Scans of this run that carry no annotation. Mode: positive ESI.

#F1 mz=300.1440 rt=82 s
283.1256/881
282.2554/999
270.2055/192
258.1654/81
255.2680/32
254.2650/113
242.2355/104
240.0418/122
226.2514/95
168.0585/119
165.0382/67
163.1213/100
154.0295/50
133.8708/42
123.0374/30
114.1329/111
101.1047/34
68.0406/37

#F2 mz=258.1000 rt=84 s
242.2025/33
241.1207/999
222.2195/51
217.0945/91
212.0860/44
203.2418/30
199.1650/66
198.0700/101
188.0791/40
186.0062/129
178.9077/23
168.1008/42
155.1611/33
154.0252/32
153.1561/30
138.1032/57
115.1377/95
99.1028/438

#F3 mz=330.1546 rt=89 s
313.1837/312
312.2960/62
295.0593/130
284.2097/40
272.1866/144
271.1282/61
270.0344/42
266.9818/67
258.1996/119
256.0343/73
207.0713/999
199.0040/41
187.0560/41
186.0648/267
165.0759/68
145.1869/123
139.0245/63
123.0566/41

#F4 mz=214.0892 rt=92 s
211.0847/108
197.1844/999
196.1880/469
179.1007/324
168.9140/113
165.9868/163
158.0785/46
151.8833/123
139.1132/117
137.0402/113
115.1337/249
104.9529/54

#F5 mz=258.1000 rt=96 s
249.8021/21
244.8695/22
241.2230/999
240.1684/316
230.2903/37
222.8587/28
216.9443/130
214.2195/32
198.2230/106
181.1366/26
176.0109/22
165.1726/26
131.1493/34
98.9601/608

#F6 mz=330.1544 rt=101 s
313.3306/212
312.1265/142
295.2133/42
285.2432/41
284.3479/59
272.2291/122
270.3029/37
268.3006/51
245.0698/52
210.1964/36
207.8301/29
207.0998/999
193.0103/32
188.2372/45
187.1130/34
185.9982/217
145.1795/63
124.0403/46

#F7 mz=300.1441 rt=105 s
283.1489/999
282.2038/903
264.1877/332
259.1654/265
258.0079/137
254.3183/361
253.2712/88
242.2780/86
240.2050/103
203.1175/125
199.1375/124
195.2158/136
169.8693/92
169.2119/91
123.9947/126
111.0885/99
94.0530/256
83.0972/160

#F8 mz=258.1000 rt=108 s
241.1584/999
239.0900/145
229.1509/73
226.2029/69
223.2309/72
222.1894/116
216.9119/175
211.1961/36
181.1212/121
175.1627/139
170.8453/70
149.1929/65
139.0824/67
128.0966/58
122.0569/65
103.0416/36
98.9972/356
98.1066/60

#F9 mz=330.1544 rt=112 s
313.2343/272
312.1792/195
295.0352/49
289.1651/30
288.0687/64
272.1693/128
270.0961/29
268.2934/47
258.9692/38
258.0954/164
255.9962/63
209.0877/29
207.0851/999
187.0724/35
186.1129/204
165.9852/34
151.9543/40
144.9778/46

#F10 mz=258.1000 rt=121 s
240.8171/999
222.0472/70
216.9494/129
214.2310/52
212.1249/55
205.1037/44
197.2265/90
196.0869/154
185.9892/85
178.9648/67
170.1483/54
168.0663/52
156.0349/52
153.0680/51
140.0701/44
114.1399/34
109.0605/58
98.9988/466

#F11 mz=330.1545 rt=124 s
330.1518/932
313.2515/131
295.0942/88
289.2724/47
287.1200/118
284.2392/37
272.2480/71
268.2859/50
258.1323/43
257.1457/36
253.9891/36
253.1350/66
251.9810/36
251.1877/57
245.2348/39
207.0679/999
186.1261/266
181.1314/54

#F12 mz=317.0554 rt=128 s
300.0605/55
299.0145/765
289.8574/51
289.0053/565
281.2953/42
275.0900/57
272.0630/52
271.0097/999
257.2374/86
256.2647/322
255.2072/86
218.1175/21
188.1852/30

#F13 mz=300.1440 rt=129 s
283.1413/859
282.0316/999
264.1624/134
261.9966/61
257.9150/101
257.2236/60
256.0285/300
254.2240/157
252.1491/84
249.2762/160
241.0497/77
228.2609/155
227.2876/121
222.1960/74
169.9671/93
167.8708/216
165.0851/114
154.0429/73

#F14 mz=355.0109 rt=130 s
347.1272/632
338.0714/71
337.0688/999
313.2703/60
311.0473/130
309.1751/662
299.1582/64
297.2519/83
296.1373/113
295.0127/516
294.3516/152
292.9750/168
281.2370/71
267.1209/70
256.9501/118
239.0614/73
231.1293/70
179.0272/73

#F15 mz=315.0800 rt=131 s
298.2811/388
297.2140/420
292.0809/61
287.2055/43
278.9444/41
273.1908/180
271.1342/49
270.1201/52
269.0839/121
257.1737/52
254.2930/999
252.2333/79
235.0453/43
227.2816/56
187.1693/362
182.0514/94
181.1571/48
178.2120/79

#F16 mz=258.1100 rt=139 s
258.1125/999
184.0731/61
124.9997/31
104.1067/942

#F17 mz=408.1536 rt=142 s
399.6782/256
321.0410/120
88.0822/999

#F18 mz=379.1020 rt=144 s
368.3582/287
321.0479/999
254.0955/273
206.2001/245
195.8835/245
195.0412/693
177.1125/312
133.0856/755
132.0036/233
105.9760/228

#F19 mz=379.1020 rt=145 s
370.6653/999
362.2748/110
361.2359/93
333.2053/23
321.0417/204

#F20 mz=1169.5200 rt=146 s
586.1475/21
585.1639/553
584.1686/999
583.1808/546
298.0322/21
297.0353/32

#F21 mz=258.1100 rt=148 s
184.0733/77
124.9996/43
104.1068/999

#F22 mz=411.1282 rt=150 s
369.1378/108
366.1811/55
353.0772/114
342.8877/53
306.8052/63
227.0677/999
197.0569/176
165.9631/59
152.1328/57
127.0152/275
116.0159/54
105.9908/50

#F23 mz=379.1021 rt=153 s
370.6629/999
362.2672/91
361.4001/144
347.1451/28
321.0872/605
305.2191/35
267.1842/20
122.9697/20

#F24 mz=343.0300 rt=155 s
326.2928/306
325.1314/999
315.2355/191
313.0428/494
311.2363/416
306.8165/327
300.9954/472
282.2963/930
268.1143/240
262.9654/277
261.0962/443
255.2385/237
237.2682/246
211.1743/271
210.0471/203
181.1540/276
122.9622/195
81.0194/169

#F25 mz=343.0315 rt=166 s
326.3734/209
325.3358/353
311.1452/579
301.1405/218
299.2742/257
283.2551/193
282.2428/999
281.2603/199
262.9883/490
261.2289/627
255.1873/886
213.1787/249
212.1207/145
211.2554/225
197.1850/279
148.9705/145
137.0027/137
123.0123/351

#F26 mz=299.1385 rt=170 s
284.2036/102
282.1921/276
281.1461/999
271.0777/547
267.1638/229
263.1406/276
257.1832/177
255.0841/234
253.2060/183
240.1253/78
239.0436/162
225.1984/278
217.0309/240
211.1226/203
199.0361/149
193.0987/106
139.0507/193
137.0626/125

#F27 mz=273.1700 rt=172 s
256.2009/131
255.2411/999
241.2089/131
231.0522/215
230.1231/85
228.2584/160
212.2180/107
198.0586/375
188.9655/94
185.1191/107
170.9404/70
169.1183/91
166.8923/75
155.1041/111
149.1149/71
141.1401/167
133.0846/211
125.1137/121

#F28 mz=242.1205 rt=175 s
225.1681/901
224.1946/999
213.9222/52
210.1186/213
206.1795/197
205.0780/101
200.9717/94
200.0854/211
196.0463/79
183.0086/77
182.1062/597
167.2160/318
154.1653/58
136.0163/66
135.0946/71
112.1040/87
106.0792/172
96.0508/61

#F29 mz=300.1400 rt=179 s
283.2201/999
282.3322/275
281.2011/36
277.1622/31
268.1976/25
264.2426/37
259.1500/72
258.2196/51
254.2890/42
241.2342/117
236.2792/27
201.0947/21
200.1148/24
189.0411/25
168.0572/61
159.9369/31
123.0929/22
113.0650/21

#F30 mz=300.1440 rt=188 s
283.0544/999
282.1980/265
264.2888/23
259.0447/43
258.0303/37
244.1397/23
241.1933/37
240.2526/83
212.2486/32
183.1643/24
181.9532/24
181.1384/48
168.1159/33
154.1469/28
151.9973/21
133.0146/25
132.1326/34
107.1130/22

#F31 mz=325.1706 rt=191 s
307.1077/167
280.0410/684
262.0373/999
165.9175/22
115.9803/32
108.9704/179

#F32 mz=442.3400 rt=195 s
442.3369/317
424.7888/105
424.7576/131
380.8519/359
362.8410/999
357.1469/840
344.8074/158
343.9859/46
338.0551/41
322.8148/155
313.3047/40
271.8860/49
269.2090/47
233.1744/86
175.1332/290
142.8558/41
117.0908/578
115.0756/50

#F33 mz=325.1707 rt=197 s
308.1871/82
307.1331/477
293.1729/51
289.1284/28
281.0634/58
280.0230/800
279.1010/80
267.0546/50
266.2298/41
265.2382/75
263.1205/229
262.0322/999
237.0875/40
165.8817/47
155.0613/53
136.9763/31
116.0285/34
109.0292/310

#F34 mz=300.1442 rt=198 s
283.0554/999
282.0596/571
268.2932/61
264.1663/45
259.1236/41
257.2159/54
255.2021/81
254.1703/100
241.0769/283
240.0941/44
237.0370/55
208.1087/43
195.1165/35
191.2130/34
171.0260/235
169.1029/321
168.1137/100
110.0354/41

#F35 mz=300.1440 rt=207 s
283.1113/999
282.1592/700
269.3053/40
258.9565/37
254.1817/44
242.1586/39
240.1963/151
238.1148/34
205.1506/39
168.9695/104
168.1541/101
165.1434/38
159.1177/76
134.0174/60
131.8302/72
123.0689/368
110.1518/51
81.1135/46

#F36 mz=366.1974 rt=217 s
349.1326/118
348.1389/125
330.2596/26
324.4006/28
307.1142/117
279.0028/999
223.1483/23
205.1493/57
187.1515/66
163.0316/78
157.0152/52
121.0187/26
88.0897/131
85.0479/71

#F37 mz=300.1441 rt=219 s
283.0704/944
282.1589/999
268.2607/83
256.1743/75
255.1451/85
254.2566/141
240.9489/190
215.1454/98
212.1465/60
186.1833/62
164.8900/146
162.1723/73
159.1768/67
141.0364/76
132.0203/94
130.9820/90
125.0242/125
124.0347/69

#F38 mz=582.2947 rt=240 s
540.2581/154
525.0234/150
495.1911/999
493.5856/134
476.0375/162
472.5562/167
465.5230/206
439.1276/601
336.9024/153
267.8742/184
214.0483/153

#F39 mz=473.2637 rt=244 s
461.2316/130
456.2756/155
455.2339/999
454.1246/122
445.4041/103
437.3367/317
431.6900/297
427.3186/233
415.1522/267
413.3540/205
399.1077/166
374.9413/134
371.0573/355
361.2910/109
357.1352/157
327.1136/100
261.2500/98
205.1239/105

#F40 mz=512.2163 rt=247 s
495.1895/90
439.1261/84
431.7867/368
413.7771/68
401.2081/766
386.2076/68
339.0760/89
283.0140/66
245.0936/356
241.0626/92
212.0681/999
195.0416/171
189.0310/112
184.0737/49
182.0577/163
164.9294/283
164.0466/65
112.0156/268

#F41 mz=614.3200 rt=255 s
573.9239/78
533.7259/169
527.2171/772
515.7244/146
471.1625/76
459.0495/85
401.2083/948
312.1336/79
302.9721/79
281.0240/77
245.0935/133
227.0677/999
197.0559/84
177.1121/86
159.8538/69
158.1227/77
133.0859/166
127.0162/126

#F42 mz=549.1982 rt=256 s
549.1949/999
531.4048/13
530.5087/8
517.2576/22
513.0923/9
488.8638/19
423.2201/17
410.2074/110
409.1964/152
368.0907/10
367.1685/11
343.0711/22
279.2764/7
249.1145/6
235.1650/6
192.0563/6
190.9321/8
147.0285/7

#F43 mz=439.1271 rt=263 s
439.1239/139
421.3087/22
409.1837/22
383.0727/291
313.1516/999
283.1227/98
195.0190/519
179.0154/23
165.0026/32

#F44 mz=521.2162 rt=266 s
504.3039/535
503.4279/999
502.5349/952
485.3773/131
443.8497/134
414.0059/106
401.1976/148
398.7507/123
391.8256/251
385.4128/125
357.0486/138
347.3669/497
345.2709/187
329.7226/133
303.1357/132
279.3051/302
257.1215/95
187.2093/107

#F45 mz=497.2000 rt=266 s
497.1964/852
441.1332/999
440.1315/684
439.1293/116
371.1882/512
370.1855/457
369.1823/186
315.1253/197
314.1232/260
313.1196/143
197.0460/237
196.0450/288
195.0417/619
182.0293/78
181.0260/204
179.0468/80
165.0311/74
127.0155/88

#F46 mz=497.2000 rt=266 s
441.0327/690
440.1065/999
439.1410/228
371.1214/59
370.1082/111
369.1389/25
194.9744/32

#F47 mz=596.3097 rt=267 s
587.8914/97
579.4148/74
578.4126/93
577.4614/66
559.0858/25
528.2228/107
527.2994/47
510.4054/27
509.7484/41
508.2186/24
502.9798/50
499.0383/33
497.2971/22
496.1466/55
495.1179/999
451.5149/40
371.1551/43
327.2045/31

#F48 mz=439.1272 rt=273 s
421.2804/21
409.0255/21
382.9790/497
313.0701/999
283.0356/82
259.0858/32
245.0907/23
194.9671/939
164.9344/36

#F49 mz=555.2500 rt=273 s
546.8714/25
537.1893/36
497.1560/999
496.1623/958
495.2031/254
493.1403/60
457.0880/52
429.2575/24

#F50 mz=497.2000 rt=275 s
497.1962/849
441.1330/999
440.1313/551
439.1309/76
371.1881/475
370.1853/331
369.1824/171
315.1250/187
314.1232/188
313.1198/127
284.1121/65
197.0462/197
196.0450/259
195.0416/547
182.0292/60
181.0259/184
165.0308/62
127.0154/81

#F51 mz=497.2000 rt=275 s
441.0287/925
440.0629/999
439.0997/212
371.1172/66
370.1173/97
369.1243/31
194.9429/37

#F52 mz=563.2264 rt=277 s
503.2775/29
495.1906/999
482.7506/29
439.1277/611
369.1820/270
313.1192/78
283.1102/27
195.0414/210
181.0259/24
165.0305/29

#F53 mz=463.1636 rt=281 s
445.1941/57
444.4644/21
407.0329/999
350.9647/125
274.9428/255
253.0136/47
245.0409/39
189.0484/54

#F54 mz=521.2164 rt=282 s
512.8846/172
504.2829/238
503.4096/928
502.5592/999
489.4115/84
485.3656/173
477.1936/69
463.0680/125
461.0253/155
431.4598/63
423.0780/78
421.9321/84
391.2774/64
347.3291/310
313.2078/91
303.2039/73
279.2473/139
264.2989/376

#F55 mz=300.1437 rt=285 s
283.1319/999
266.2208/129
265.1274/101
241.1275/167
240.0930/375
229.9994/123
216.1853/56
215.0453/116
212.1339/90
195.8692/58
188.1776/113
169.0537/58
164.9326/73
154.9967/80
138.1115/123
111.0698/122
99.0406/199
90.1126/80

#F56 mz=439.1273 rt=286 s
422.2275/26
421.1973/247
403.1948/64
393.2248/37
383.0204/320
379.1733/36
351.2417/21
341.1707/26
327.1218/29
325.0642/22
313.1271/308
297.1546/45
283.1358/29
209.1709/27
194.9783/999
164.9615/80

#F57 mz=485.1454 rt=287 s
476.8879/118
468.3282/309
467.3300/999
466.3272/149
449.2435/32
441.3409/22
440.3640/40
425.0949/55
423.9009/37
419.2792/45
387.0377/34
302.2953/36
233.2686/20

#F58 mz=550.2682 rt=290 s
541.6577/751
509.2067/584
468.1007/490
465.2870/564
464.2219/521
440.5261/528
328.8333/999
313.3412/508
238.8618/477
238.2531/486
224.0162/982
197.8005/518
164.9298/578
156.9019/488
137.9096/540
133.0849/534
131.0795/556
95.0847/609

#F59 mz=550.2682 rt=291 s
542.1434/309
541.3898/229
538.4148/246
533.3064/999
532.4198/860
531.7699/626
515.2434/422
514.2496/354
491.2095/210
490.1555/640
489.0728/222
488.0562/214
486.7765/299
463.3719/227
458.4780/211
452.4630/173
443.0859/177
441.1357/175

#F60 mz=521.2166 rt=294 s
512.7621/156
504.3658/247
503.3753/999
502.5107/880
489.3030/145
485.3162/331
467.4012/67
463.2273/97
460.9469/164
423.1514/55
421.8061/84
401.2949/79
385.2048/72
373.1837/61
347.2469/634
329.2827/65
279.3450/149
264.2947/165

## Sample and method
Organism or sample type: Homo sapiens
Mass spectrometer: LTQ Velos ETD
This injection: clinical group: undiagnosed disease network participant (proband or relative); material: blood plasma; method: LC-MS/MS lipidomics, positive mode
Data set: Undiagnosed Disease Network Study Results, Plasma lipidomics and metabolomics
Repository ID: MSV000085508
